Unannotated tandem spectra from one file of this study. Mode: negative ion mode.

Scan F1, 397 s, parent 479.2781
strong (>30%): 479.2786
medium (5-30%): 202.0788 279.2329

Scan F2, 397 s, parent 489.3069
strong (>30%): 489.3070

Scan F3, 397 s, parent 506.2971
strong (>30%): 506.2972

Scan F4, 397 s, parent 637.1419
strong (>30%): 341.2187 637.1432
medium (5-30%): 202.0788 491.1055

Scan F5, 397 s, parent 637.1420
strong (>30%): 637.1419

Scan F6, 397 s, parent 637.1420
strong (>30%): 637.1423
medium (5-30%): 202.0788 491.1046

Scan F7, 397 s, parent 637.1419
strong (>30%): 491.1051 637.1426
medium (5-30%): 202.0788 471.0987

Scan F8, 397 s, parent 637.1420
strong (>30%): 491.1048 637.1425
medium (5-30%): 202.0788

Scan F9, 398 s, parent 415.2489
strong (>30%): 415.2489

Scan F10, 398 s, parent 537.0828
strong (>30%): 537.0828

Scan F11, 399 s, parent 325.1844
strong (>30%): 325.1846
weak (<5%): 202.0788

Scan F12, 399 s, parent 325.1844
strong (>30%): 325.1847
weak (<5%): 202.0788

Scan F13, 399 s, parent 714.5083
strong (>30%): 714.5082

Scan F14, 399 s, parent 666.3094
strong (>30%): 666.3092

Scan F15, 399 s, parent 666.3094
strong (>30%): 175.0280 176.0358 597.2352
medium (5-30%): 147.0331 148.0409 351.1228 352.1185 528.1643
weak (<5%): 202.0788

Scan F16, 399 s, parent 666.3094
strong (>30%): 175.0274 176.0350 597.2253
medium (5-30%): 147.0327 148.0405 177.0385 178.0404 202.0788 351.1198 352.1178 353.1230 354.1265 355.1304 528.1609 596.2120

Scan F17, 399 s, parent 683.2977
strong (>30%): 683.2977

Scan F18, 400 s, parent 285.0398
strong (>30%): 285.0398

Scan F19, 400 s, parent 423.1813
strong (>30%): 423.1813
weak (<5%): 420.1814

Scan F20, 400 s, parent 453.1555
strong (>30%): 453.1554

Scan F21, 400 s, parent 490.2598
strong (>30%): 490.2599

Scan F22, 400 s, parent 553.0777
strong (>30%): 553.0777

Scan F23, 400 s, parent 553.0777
strong (>30%): 553.0781
medium (5-30%): 535.0674

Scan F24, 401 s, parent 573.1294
strong (>30%): 573.1301 573.2593

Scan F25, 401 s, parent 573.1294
strong (>30%): 573.1294

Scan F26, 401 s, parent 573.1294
strong (>30%): 202.0788 573.1310

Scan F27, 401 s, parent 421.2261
strong (>30%): 80.9653 421.2270

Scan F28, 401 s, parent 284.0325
strong (>30%): 284.0326

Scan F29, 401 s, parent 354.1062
strong (>30%): 353.1028
medium (5-30%): 354.1062

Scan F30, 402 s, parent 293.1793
strong (>30%): 293.1792

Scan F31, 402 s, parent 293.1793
strong (>30%): 293.1796
medium (5-30%): 96.9602 202.0788

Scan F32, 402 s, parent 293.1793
strong (>30%): 293.1791
medium (5-30%): 96.9601

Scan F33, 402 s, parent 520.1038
strong (>30%): 520.1039

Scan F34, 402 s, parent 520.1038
strong (>30%): 520.1034
weak (<5%): 57.7899 202.0788 475.0816

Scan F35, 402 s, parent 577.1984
strong (>30%): 577.1983

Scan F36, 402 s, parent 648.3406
strong (>30%): 602.3350 603.3384 648.3409

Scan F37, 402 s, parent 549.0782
strong (>30%): 549.0782

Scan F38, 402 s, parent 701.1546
strong (>30%): 701.1537
medium (5-30%): 535.1102 555.1171

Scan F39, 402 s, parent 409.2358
strong (>30%): 409.2357

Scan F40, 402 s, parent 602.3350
strong (>30%): 602.3351
medium (5-30%): 326.1873 343.2141 344.1996 361.2250
weak (<5%): 66.9269

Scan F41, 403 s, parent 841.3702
strong (>30%): 841.3703

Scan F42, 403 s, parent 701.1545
strong (>30%): 701.1540
medium (5-30%): 535.1108 555.1174

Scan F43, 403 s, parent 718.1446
strong (>30%): 701.1545 718.1446
medium (5-30%): 480.3097 702.1575

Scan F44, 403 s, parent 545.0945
strong (>30%): 545.0945

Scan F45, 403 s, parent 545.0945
strong (>30%): 126.9052 545.0948
medium (5-30%): 476.0239
weak (<5%): 202.0788 349.1198 449.0129

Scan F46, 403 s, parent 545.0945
strong (>30%): 126.9052 545.0945
medium (5-30%): 202.0788 476.0243

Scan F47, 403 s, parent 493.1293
strong (>30%): 493.1293

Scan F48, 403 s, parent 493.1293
strong (>30%): 254.0583
medium (5-30%): 493.1291

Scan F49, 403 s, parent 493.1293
strong (>30%): 254.0583
medium (5-30%): 493.1288

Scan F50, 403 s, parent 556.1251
strong (>30%): 254.0585 493.1292
medium (5-30%): 61.9884 202.0788
weak (<5%): 255.0619 494.1328

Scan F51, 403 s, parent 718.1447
strong (>30%): 718.1426

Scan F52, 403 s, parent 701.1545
strong (>30%): 701.1544
medium (5-30%): 535.1119 555.1177

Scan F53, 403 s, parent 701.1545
strong (>30%): 701.1533

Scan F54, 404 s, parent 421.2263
strong (>30%): 80.9652 421.2269

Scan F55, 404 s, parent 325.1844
strong (>30%): 183.0122 325.1846

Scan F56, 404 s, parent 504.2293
strong (>30%): 504.2293

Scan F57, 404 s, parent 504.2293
strong (>30%): 504.2300
medium (5-30%): 339.1012 408.1719
weak (<5%): 56.0262 347.1763

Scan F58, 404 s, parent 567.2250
strong (>30%): 567.2250

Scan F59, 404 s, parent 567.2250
strong (>30%): 61.9884 504.2292

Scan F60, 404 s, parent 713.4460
strong (>30%): 713.4460
